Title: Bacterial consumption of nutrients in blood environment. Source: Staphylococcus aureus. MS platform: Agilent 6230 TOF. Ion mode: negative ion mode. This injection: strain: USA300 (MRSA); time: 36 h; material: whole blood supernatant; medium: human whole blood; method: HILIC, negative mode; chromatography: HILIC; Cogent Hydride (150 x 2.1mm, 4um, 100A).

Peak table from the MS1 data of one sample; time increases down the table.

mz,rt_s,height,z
268.904,1403,7.4e3,-
90.151,1404,1.2e4,-
284.941,1404,1.1e4,-
458.886,1404,7.7e3,-
128.979,1405,1.4e4,-
1022.579,1405,9.2e3,-
344.916,1405,7.0e3,-
289.932,1406,1.0e4,-
274.944,1407,2.0e4,-
1021.644,1407,1.4e4,-
290.928,1407,1.1e4,-
468.870,1407,7.6e3,-
336.918,1408,8.9e3,-
236.945,1408,8.9e3,-
590.800,1408,6.4e3,-
212.953,1409,1.5e4,-
157.005,1409,8.2e3,-
266.967,1409,7.2e3,-
551.869,1409,6.7e3,-
252.922,1410,8.0e3,-
246.939,1410,7.1e3,-
340.911,1410,6.7e3,-
250.953,1410,6.2e3,-
322.919,1411,7.2e3,-
398.904,1412,8.6e3,-
552.864,1412,8.4e3,-
205.964,1412,7.1e3,-
290.926,1413,1.1e4,-
275.000,1413,1.0e4,-
536.855,1413,7.6e3,-
258.923,1415,9.4e3,-
644.830,1415,6.5e3,-
206.963,1416,7.1e3,-
420.858,1417,8.9e3,-
1038.005,1418,9.4e3,-
379.908,1418,6.4e3,-
283.938,1419,9.1e3,-
212.950,1420,1.4e4,-
352.917,1420,1.1e4,-
344.917,1420,7.3e3,-
246.941,1420,6.5e3,-
274.941,1421,1.9e4,-
211.950,1422,1.2e4,-
582.852,1423,1.1e4,-
258.919,1424,1.1e4,-
266.966,1424,6.6e3,-
205.960,1425,8.8e3,-
217.017,1425,7.2e3,-
420.862,1427,8.4e3,-
388.890,1427,7.5e3,-
544.832,1427,7.0e3,-
380.898,1427,6.3e3,-
612.841,1428,6.4e3,-
444.877,1431,8.4e3,-
498.834,1432,6.8e3,-
